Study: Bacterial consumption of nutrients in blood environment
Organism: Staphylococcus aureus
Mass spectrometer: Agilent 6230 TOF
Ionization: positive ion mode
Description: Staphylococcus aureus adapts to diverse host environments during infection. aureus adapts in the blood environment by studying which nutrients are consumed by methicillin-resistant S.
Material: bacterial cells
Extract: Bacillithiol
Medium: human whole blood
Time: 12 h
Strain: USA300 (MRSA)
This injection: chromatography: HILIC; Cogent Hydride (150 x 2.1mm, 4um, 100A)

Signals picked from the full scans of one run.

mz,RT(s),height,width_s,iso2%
350.325,601,8.6e3,30,-
116.116,602,2.0e4,53,-
197.121,602,1.1e4,32,-
680.478,603,8.9e3,316,-
429.308,603,8.2e3,10,-
133.136,605,1.4e4,71,-
125.942,605,7.7e3,47,-
149.023,606,1.4e4,50,-
152.123,607,2.3e4,47,-
58.068,608,4.5e4,50,-
190.053,608,1.8e4,55,-
174.944,608,1.8e4,57,-
61.044,608,1.1e4,36,-
124.086,609,2.3e4,85,-
143.123,609,1.4e4,50,-
326.895,609,1.0e4,40,-
410.856,610,9.6e3,47,-
96.925,610,8.6e3,42,-
458.389,611,7.9e3,18,-
107.112,613,1.1e4,52,-
263.144,613,1.0e4,21,-
90.980,614,4.5e4,40,-
132.007,614,3.5e4,43,-
197.126,614,1.2e4,12,-
242.933,614,1.2e4,29,-
429.315,614,9.4e3,30,-
75.049,615,3.3e4,11,-
132.009,615,3.3e4,11,-
186.230,615,2.3e4,11,-
190.055,615,2.0e4,11,-
173.038,615,1.9e4,16,-
179.103,615,1.7e4,16,-
127.022,615,1.1e4,11,-
336.113,615,1.0e4,11,-
108.048,615,1.0e4,11,-
92.076,615,8.2e3,11,-
207.213,616,4.4e4,23,-
173.036,616,1.9e4,43,-
243.183,616,1.7e4,15,-
181.111,616,1.0e4,44,-
173.082,616,1.0e4,53,-
111.049,616,9.8e3,28,-
344.264,617,2.5e4,13,-
262.190,617,1.4e4,11,-
278.221,617,1.2e4,16,-
141.111,617,1.1e4,35,-
73.074,617,1.0e4,48,-
169.093,617,8.7e3,14,-
344.260,618,2.5e4,17,-
116.119,618,1.7e4,11,-
197.123,618,1.4e4,26,-
280.128,618,8.8e3,16,-
321.204,618,8.5e3,9,-
147.104,619,1.7e4,16,-
61.084,619,8.4e3,59,-
150.135,620,1.7e4,11,-
494.318,620,8.4e3,7,-
733.037,621,1.1e4,18,37
465.058,621,1.0e4,11,-
749.012,621,1.0e4,15,-
770.994,621,8.1e3,17,40
674.104,622,1.3e4,37,-
727.029,622,9.6e3,16,-
200.073,622,8.2e3,15,-
689.074,623,2.8e4,20,-
691.074,623,8.5e3,18,-
711.059,624,2.3e4,18,32
675.099,624,1.1e4,38,-
653.118,626,3.8e4,30,-
429.309,627,9.2e3,8,-
146.115,629,1.9e4,16,-
133.131,630,1.2e4,12,-
257.107,631,3.2e4,9,-
298.136,631,1.0e4,9,-
229.159,633,1.2e4,26,-
278.579,635,2.8e4,16,-
214.557,635,8.5e3,10,-
293.178,635,7.8e3,27,-
553.374,636,3.1e4,111,21
556.143,636,2.0e4,13,18
186.065,638,2.2e4,11,-
391.086,638,8.4e3,22,-
186.062,639,2.0e4,11,-
424.294,639,8.5e3,48,-
813.685,639,8.2e3,9,-
409.195,639,7.9e3,143,-
225.103,640,1.6e4,9,-
405.116,640,1.3e4,29,-
160.100,640,1.1e4,11,-
266.159,641,1.1e4,16,-
422.310,643,1.4e4,47,-
654.120,643,9.7e3,30,-
311.136,643,9.0e3,23,-
399.247,643,8.5e3,10,-
189.057,644,3.5e4,27,-
194.126,644,2.1e4,16,-
326.068,645,8.0e3,6,-
277.124,646,9.1e3,7,-
673.101,647,4.5e4,37,-
156.051,647,2.7e4,9,-
695.083,647,2.4e4,14,30
137.076,647,1.7e4,7,-
200.074,647,1.0e4,7,-
657.127,648,3.1e4,14,15
679.109,648,1.2e4,13,-
173.081,649,1.6e4,41,-
733.038,649,1.4e4,14,35
265.183,649,1.2e4,13,-
755.020,649,8.4e3,14,-
717.065,650,1.3e4,15,24
221.066,650,8.6e3,9,-
429.317,650,7.9e3,32,-
295.215,651,8.7e3,25,-
261.139,652,8.3e3,33,-
150.135,654,2.0e4,13,-
179.103,654,1.7e4,16,-
169.092,654,1.3e4,16,-
124.926,655,1.1e4,48,-
141.110,658,2.2e4,13,-
137.076,658,1.4e4,7,-
274.880,659,1.1e4,43,-
342.869,660,8.4e3,43,-
190.917,661,2.5e4,46,-
61.083,661,1.1e4,31,-
112.898,661,1.0e4,46,-
295.218,664,9.7e3,21,-
321.206,665,4.8e4,10,-
253.219,665,1.5e4,6,-
221.192,665,9.5e3,22,-
322.203,666,1.2e4,16,-
327.605,668,1.5e4,11,-
144.985,669,2.9e4,87,-
258.906,669,2.2e4,45,-
121.121,670,3.7e4,11,-
162.151,670,1.0e4,11,-
136.073,670,9.9e3,11,-
116.114,671,3.0e4,29,-
110.060,671,1.3e4,30,-
310.920,671,1.0e4,50,-
153.120,671,8.1e3,10,-
98.538,672,1.3e4,25,-
165.110,672,9.3e3,7,-
271.188,673,1.7e4,39,-
242.932,674,2.2e4,50,-
135.110,674,1.1e4,41,-
125.062,675,1.4e4,13,-
326.894,675,1.3e4,45,-
92.073,675,1.2e4,37,-
96.924,675,9.6e3,66,-
157.079,675,9.2e3,8,-
394.882,675,8.8e3,42,-
174.942,677,2.5e4,52,-
95.067,677,1.6e4,7,-
261.140,677,9.5e3,16,-
90.092,678,5.0e4,83,-
158.158,678,1.3e4,45,-
130.097,678,1.3e4,30,-
259.096,679,1.4e4,8,-
311.140,679,1.3e4,9,-
156.050,680,4.5e4,8,-
184.080,680,1.1e4,7,-
170.133,680,1.1e4,8,-
233.088,681,9.4e3,25,-
108.951,681,8.9e3,62,-
258.117,682,4.4e4,8,-
87.093,682,4.2e4,81,-
116.118,682,2.0e4,8,-
169.092,682,2.0e4,19,-
380.035,682,9.4e3,6,-
297.143,682,9.1e3,10,-
164.997,683,3.4e4,63,-
69.047,683,2.9e4,60,-
364.061,683,1.8e4,6,-
217.118,683,1.4e4,8,-
213.131,683,1.4e4,14,-
348.088,683,1.2e4,5,-
219.144,684,1.5e4,15,-
92.075,684,1.2e4,9,-
86.062,685,1.2e4,67,-
435.207,685,1.1e4,66,-
196.101,685,7.9e3,13,-
109.079,686,2.1e4,21,-
130.095,686,1.3e4,12,-
226.960,686,1.0e4,51,-
199.158,686,8.3e3,17,-
205.126,687,2.9e4,9,-
166.111,687,1.0e4,17,-
171.190,688,3.8e4,90,-
146.984,688,1.3e4,87,-
365.171,688,1.1e4,325,-
458.388,688,1.0e4,97,-
182.143,689,2.1e4,33,-
310.209,689,1.2e4,73,-
225.063,689,1.1e4,38,-
375.231,691,4.4e4,13,-
188.204,691,1.8e4,23,-
208.635,691,1.3e4,13,-
283.113,691,1.2e4,26,-
199.997,691,1.0e4,56,-
371.265,691,9.6e3,35,-
